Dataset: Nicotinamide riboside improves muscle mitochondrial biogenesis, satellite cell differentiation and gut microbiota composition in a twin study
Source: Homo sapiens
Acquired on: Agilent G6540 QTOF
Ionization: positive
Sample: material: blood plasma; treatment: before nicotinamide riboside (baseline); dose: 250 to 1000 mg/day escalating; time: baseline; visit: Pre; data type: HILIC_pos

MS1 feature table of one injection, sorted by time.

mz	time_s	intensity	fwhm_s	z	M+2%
310.228	635	4.7e2	10	-	-
157.169	635	5.9e2	9	-	-
193.143	636	1.2e3	18	-	-
279.160	636	9.2e2	5	-	-
111.056	636	4.0e2	4	-	-
382.380	637	1.1e3	56	-	-
281.196	637	6.5e2	12	-	-
235.000	637	5.4e2	14	-	-
155.080	637	5.2e2	8	-	-
393.287	637	4.9e2	7	-	-
143.117	637	4.3e2	16	-	-
419.315	637	4.3e2	10	-	-
199.132	637	6.6e2	5	-	-
179.127	637	5.9e2	16	-	-
185.130	637	4.6e2	4	-	-
146.080	637	3.9e2	5	-	-
675.676	638	5.6e2	15	-	-
369.385	638	5.4e2	7	-	-
141.066	638	4.9e2	5	-	-
676.679	638	4.3e2	6	-	-
223.154	639	9.3e2	19	-	-
165.112	639	7.3e2	20	-	-
137.071	639	5.1e2	5	-	-
273.254	639	3.9e2	4	-	-
251.185	639	1.5e3	18	-	-
325.201	639	5.0e2	4	-	-
243.288	639	4.9e2	5	-	-
209.137	640	5.9e2	9	-	-
312.237	640	5.3e2	7	-	-
398.368	640	4.1e2	4	-	-
296.214	640	4.0e2	9	-	-
709.514	640	1.3e3	5	-	-
237.231	640	8.0e2	2	-	-
123.083	641	5.2e2	10	-	-
707.490	642	7.0e2	5	-	-
582.591	642	6.9e2	3	-	-
129.102	642	5.4e2	7	-	-
103.050	642	4.7e2	34	-	-
721.641	642	4.5e2	6	-	-
694.497	642	4.4e2	4	-	-
708.510	642	1.6e3	5	-	-
754.620	642	1.3e3	7	1	-
563.467	642	6.7e2	4	-	-
794.649	643	1.5e3	6	-	-
768.637	643	1.2e3	4	1	-
782.646	643	5.3e2	10	1	-
742.620	643	4.9e2	6	-	-
698.588	643	4.4e2	10	-	-
522.597	644	7.5e2	6	1	-
273.249	644	3.9e2	6	-	-
795.655	645	7.4e2	8	-	-
756.629	645	6.4e2	5	-	-
728.603	645	4.6e2	5	-	-
593.598	645	5.7e2	8	1	-
784.667	645	5.1e2	6	-	-
550.627	646	5.8e2	8	-	-
235.000	646	5.6e2	8	-	-
309.228	646	5.1e2	8	-	-
172.956	646	1.0e3	10	-	-
425.369	646	6.6e2	10	-	-
277.197	647	4.0e2	6	-	-
223.988	648	4.0e2	4	-	-
740.681	648	3.9e2	7	-	-
422.352	648	4.3e2	6	-	-
229.199	648	4.2e2	18	-	-
112.039	649	6.8e2	7	-	-
881.718	649	4.9e2	5	-	-
795.724	650	4.9e2	6	-	-
283.172	650	4.1e2	4	-	-
131.929	650	4.1e2	14	-	-
863.692	650	1.1e3	7	1	-
107.069	650	5.1e2	5	-	-
684.609	650	4.4e2	7	-	-
796.723	650	4.0e2	5	1	-
792.711	651	5.8e2	4	1	-
139.047	651	4.1e2	5	-	-
700.626	651	1.0e3	9	1	-
794.725	651	7.3e2	4	-	-
880.718	651	6.0e2	7	-	-
237.173	651	5.8e2	6	-	-
226.123	651	5.6e2	4	-	-
702.531	651	5.5e2	6	-	-
848.770	652	6.6e2	9	1	-
846.754	652	6.4e2	6	1	-
683.601	652	5.9e2	9	-	-
675.672	653	6.5e2	12	-	-
834.753	653	6.5e2	9	-	-
808.736	653	6.1e2	7	1	-
123.055	653	6.0e2	23	-	-
378.322	653	5.8e2	15	-	-
319.286	653	4.9e2	9	-	-
898.772	653	4.8e2	4	-	-
820.737	653	9.4e2	7	1	-
363.311	653	6.1e2	5	-	-
644.491	653	4.8e2	4	-	-
89.060	653	4.5e2	9	-	-
211.089	654	5.1e2	2	-	-
174.953	654	4.6e2	17	-	-
364.307	654	3.9e2	10	-	-
900.800	654	6.4e2	8	1	-
256.174	654	5.1e2	4	-	-
114.055	654	4.8e2	7	-	-
796.741	654	4.7e2	4	-	-
874.787	654	4.5e2	9	-	-
378.327	655	5.9e2	5	-	-
347.316	655	3.8e2	12	-	-
145.076	656	7.1e2	4	-	-
223.987	656	4.5e2	5	-	-
234.099	656	4.1e2	7	-	-
294.205	656	4.7e2	10	-	-
394.316	656	4.1e2	6	-	-
754.620	657	4.3e2	13	-	-
902.819	657	4.2e2	11	-	-
116.071	657	4.0e2	5	-	-
382.239	657	4.0e2	5	-	-
607.393	657	6.2e2	6	-	-
169.085	657	5.9e2	4	-	-
327.345	657	5.7e2	13	-	-
366.370	658	6.4e2	8	-	-
352.322	658	5.1e2	10	-	-
111.055	658	5.1e2	17	-	-
618.398	658	4.3e2	4	-	-
123.097	659	4.4e2	8	-	-
251.186	659	5.7e2	11	-	-
199.130	659	5.4e2	6	-	-
365.345	659	5.3e2	10	-	-
256.178	659	5.1e2	3	-	-
209.153	659	4.0e2	9	-	-
277.198	660	7.0e2	18	-	-
136.051	660	4.7e2	17	-	-
211.089	660	3.9e2	6	-	-
378.326	661	7.9e2	2	-	-
326.342	661	1.2e3	6	-	-
432.278	661	6.1e2	5	-	-
295.225	661	4.8e2	5	-	-
392.292	661	4.7e2	8	-	-
440.385	661	4.4e2	5	-	-
502.287	661	3.9e2	8	-	-
200.164	662	4.7e2	9	-	-
138.101	662	4.3e2	4	-	-
422.343	662	4.1e2	9	-	-
711.211	662	4.1e2	12	-	-
672.525	662	6.6e2	52	-	-
322.282	662	6.0e2	7	-	-
245.194	662	4.0e2	4	-	-
542.428	662	3.9e2	6	-	-
89.060	663	6.9e2	13	-	-
270.118	663	4.8e2	4	-	-
392.340	663	4.1e2	4	-	-
394.313	663	4.0e2	4	-	-
172.133	663	4.0e2	9	-	-
227.171	664	1.3e3	5	-	-
675.675	664	9.1e2	31	-	-
621.384	664	5.7e2	21	-	-
124.039	664	5.4e2	13	-	-
408.331	664	5.4e2	9	-	-
632.431	664	5.3e2	7	-	-
234.096	664	4.8e2	6	-	-
352.232	664	4.5e2	7	-	-
359.098	664	4.3e2	7	-	-
689.517	664	4.3e2	5	-	-
572.457	664	4.3e2	7	-	-
668.618	664	3.9e2	13	-	-
386.252	665	6.4e2	23	-	-
544.454	665	4.9e2	6	-	-
196.125	665	4.4e2	4	-	-
92.934	665	4.2e2	6	-	-
673.528	665	3.9e2	20	-	-
620.377	665	9.4e2	18	-	-
279.161	665	8.0e2	5	-	-
193.156	665	5.9e2	6	-	-
283.176	665	5.2e2	10	-	-
632.420	665	5.1e2	17	-	-
419.316	665	3.9e2	12	-	-
226.179	666	1.6e3	13	-	-
382.244	666	5.5e2	14	-	-
716.545	666	4.4e2	20	-	-
133.084	666	3.9e2	5	-	-
326.341	667	1.3e3	9	-	-
516.425	667	4.4e2	12	-	-
230.176	667	6.6e2	17	-	-
412.253	667	6.0e2	6	-	-
352.319	667	5.6e2	10	-	-
688.515	667	5.3e2	20	-	-
165.111	667	5.2e2	6	-	-
676.679	667	4.7e2	43	-	-
306.280	668	5.1e2	5	-	-
352.231	668	4.9e2	3	-	-
484.406	668	4.6e2	5	-	-
311.184	668	4.4e2	18	-	-
298.310	668	6.2e2	10	-	-
181.170	668	6.1e2	6	-	-
290.284	668	5.4e2	7	-	-
183.101	668	4.7e2	4	-	-
732.548	668	3.9e2	16	-	-
123.094	669	9.2e2	14	-	-
557.445	669	8.5e2	55	-	-
363.310	669	8.5e2	19	-	-
256.176	669	8.2e2	25	-	-
454.373	669	6.6e2	18	-	-
566.569	669	6.5e2	14	-	-
107.070	669	4.9e2	16	-	-
602.368	669	4.9e2	15	-	-
430.388	669	4.4e2	15	-	-
336.276	669	4.1e2	15	-	-
337.325	670	1.0e3	13	-	-
432.278	670	6.7e2	12	-	-
172.169	670	5.7e2	10	-	-
137.070	670	5.2e2	18	-	-
645.494	670	5.0e2	34	-	-
216.196	670	4.9e2	12	-	-
289.290	670	4.6e2	7	-	-
780.636	670	4.0e2	9	-	-
72.044	671	8.0e2	10	-	-
240.197	671	5.4e2	9	-	-
572.435	671	4.7e2	5	-	-
283.173	672	6.2e2	5	-	-
228.231	672	6.1e2	16	-	-
392.340	672	4.7e2	5	-	-
251.152	672	4.2e2	2	-	-
255.206	672	4.0e2	6	-	-
354.338	672	9.3e2	6	-	-
472.275	672	6.6e2	9	-	-
325.201	672	6.3e2	18	-	-
392.293	672	6.0e2	6	-	-
242.212	672	4.3e2	4	-	-
484.397	672	4.3e2	4	-	-
289.295	672	4.2e2	4	-	-
149.023	672	4.0e2	24	-	-
358.369	672	3.9e2	4	-	-
629.506	672	3.9e2	6	-	-
270.316	672	3.8e2	6	-	-
256.263	673	1.0e3	23	-	-
176.143	673	5.2e2	6	-	-
547.402	673	4.9e2	23	-	-
476.308	673	8.0e2	17	-	-
337.327	673	7.4e2	11	-	-
62.929	673	5.7e2	30	-	-
379.324	673	4.7e2	8	-	-
272.221	673	4.5e2	9	-	-
138.102	673	4.3e2	9	-	-
195.148	674	1.0e3	20	-	-
123.096	674	1.0e3	5	-	-
410.348	674	6.1e2	27	-	-
711.210	674	4.8e2	3	-	-
532.295	674	3.8e2	13	-	-
300.204	675	8.7e2	9	-	-
520.334	675	6.7e2	15	-	-
344.227	675	6.6e2	8	-	-
223.217	675	6.2e2	10	-	-
564.357	675	5.8e2	13	-	-
476.303	675	5.7e2	7	-	-
392.287	675	4.6e2	23	-	-
440.377	675	4.5e2	7	-	-
409.371	675	1.1e3	24	-	-
364.307	675	6.5e2	4	-	-
201.102	675	6.1e2	18	-	-
208.170	675	5.7e2	15	-	-
244.263	675	4.8e2	6	-	-
131.164	675	4.3e2	4	-	-
334.308	676	7.7e2	31	-	-
169.086	676	7.0e2	9	-	-
283.176	676	6.7e2	23	-	-
498.398	676	6.7e2	3	-	-
746.563	676	5.0e2	32	-	-
608.386	676	4.7e2	7	-	-
629.500	676	4.6e2	14	-	-
199.180	676	3.8e2	13	-	-
388.254	676	8.6e2	10	-	-
199.130	676	7.6e2	14	-	-
422.348	676	6.2e2	15	-	-
223.991	676	5.6e2	4	-	-
123.055	676	4.9e2	25	-	-
196.126	676	4.7e2	12	-	-
152.100	677	4.0e2	5	-	-
107.070	678	7.9e2	9	-	-
297.243	678	7.0e2	25	-	-
760.582	678	4.3e2	10	-	-
533.341	678	3.8e2	4	-	-
211.169	678	6.7e2	5	-	-
224.130	678	6.7e2	11	-	-
508.546	678	4.4e2	11	-	-
452.358	678	4.0e2	12	-	-
300.289	679	8.6e2	6	-	-
228.160	679	6.6e2	6	-	-
206.139	679	5.9e2	23	-	-
136.053	679	5.3e2	9	-	-
396.355	679	4.9e2	20	-	-
392.344	679	3.9e2	4	-	-
239.149	679	1.3e3	14	-	-
309.298	679	9.6e2	19	-	-
356.077	679	4.5e2	12	-	-
300.203	680	8.5e2	4	-	-
289.292	680	5.5e2	9	-	-
223.987	680	4.8e2	23	-	-
290.282	680	4.5e2	7	-	-
133.081	680	4.3e2	4	-	-
708.507	680	3.8e2	6	-	-
171.150	681	9.4e2	3	-	-
213.143	681	8.6e2	15	-	-
284.330	681	6.7e2	26	-	-
209.163	681	6.5e2	3	-	-
142.122	681	6.0e2	5	-	-
402.360	681	5.8e2	12	-	-
372.346	681	5.5e2	30	-	-
164.143	681	5.1e2	15	-	-
200.200	681	4.6e2	7	-	-
227.173	681	2.0e3	46	-	-
272.258	681	8.5e2	18	-	-
541.451	681	8.4e2	5	-	-
319.285	681	6.9e2	22	-	-
306.277	681	6.8e2	7	-	-
432.282	681	6.5e2	29	-	-
408.331	681	4.8e2	16	-	-
406.203	681	4.2e2	3	-	-
152.118	682	6.6e2	8	-	-
157.170	682	5.8e2	16	-	-
235.132	683	6.6e2	4	-	-
746.559	683	6.1e2	10	-	-
349.294	683	4.9e2	12	-	-
182.961	683	4.0e2	10	-	-
266.224	683	8.9e2	6	-	-
147.983	683	6.3e2	26	-	-
131.162	683	5.7e2	5	-	-
402.355	683	5.0e2	18	-	-
225.154	683	4.0e2	7	-	-
155.117	683	3.9e2	8	-	-
599.377	684	5.2e2	4	-	-
511.325	684	5.1e2	9	-	-
399.361	684	4.1e2	6	-	-
760.577	684	3.9e2	8	-	-
347.314	684	6.9e2	16	-	-
440.383	684	6.5e2	9	-	-
454.374	684	6.2e2	23	-	-
396.334	684	4.9e2	10	-	-
225.196	684	4.8e2	6	-	-
268.139	684	4.4e2	5	-	-
169.130	684	4.2e2	13	-	-
121.088	684	4.1e2	6	-	-
239.081	685	1.0e3	60	-	-
297.242	685	7.1e2	2	-	-
288.253	685	6.8e2	15	-	-
422.347	685	5.9e2	16	-	-
300.226	685	4.4e2	5	-	-
183.100	685	4.0e2	4	-	-
732.552	685	3.8e2	6	-	-
322.285	686	1.1e3	15	-	-
243.137	686	6.2e2	18	-	-
547.399	686	5.5e2	18	-	-
257.222	686	9.6e2	18	-	-
193.143	686	7.7e2	9	-	-
234.098	686	6.8e2	10	-	-
228.233	686	4.1e2	4	-	-
344.229	687	8.2e2	31	-	-
167.117	687	4.6e2	7	-	-
223.990	687	4.3e2	8	-	-
251.154	687	7.6e2	13	-	-
126.109	687	6.0e2	4	-	-
309.295	687	5.9e2	12	-	-
572.455	687	4.8e2	4	-	-
166.122	687	4.4e2	4	-	-
399.355	687	3.9e2	7	-	-
139.050	688	1.5e3	27	-	-
702.536	688	7.4e2	54	-	-
290.287	688	6.2e2	22	-	-
110.060	688	5.9e2	10	-	-
112.039	688	5.6e2	13	-	-
239.084	689	1.0e3	9	-	-
300.202	689	9.4e2	14	-	-
176.143	689	8.4e2	10	-	-
300.290	689	7.3e2	11	-	-
92.933	689	6.4e2	7	-	-
470.367	689	4.2e2	3	-	-
295.228	689	3.8e2	2	-	-
365.344	689	7.8e2	16	-	-
240.200	689	4.6e2	6	-	-
732.546	689	4.3e2	4	-	-
199.126	690	9.6e2	7	-	-
279.159	690	6.2e2	7	-	-
213.139	690	9.1e2	4	-	-
334.306	690	6.3e2	8	-	-
200.165	691	6.7e2	4	-	-
364.307	691	6.7e2	13	-	-
318.025	691	4.7e2	34	-	-
356.316	691	3.9e2	10	-	-
586.455	691	3.9e2	9	-	-
306.275	692	5.7e2	9	-	-
144.138	692	5.0e2	13	-	-
149.023	692	4.7e2	23	-	-
298.046	692	3.8e2	15	-	-
227.154	692	1.1e3	6	-	-
294.253	692	5.1e2	8	-	-
426.367	692	4.2e2	14	-	-
131.161	692	3.9e2	4	-	-
199.129	693	1.2e3	39	-	-
214.180	693	9.4e2	38	-	-
216.196	693	8.0e2	16	-	-
145.076	693	5.8e2	7	-	-
155.117	693	4.8e2	2	-	-
312.161	693	3.9e2	7	-	-
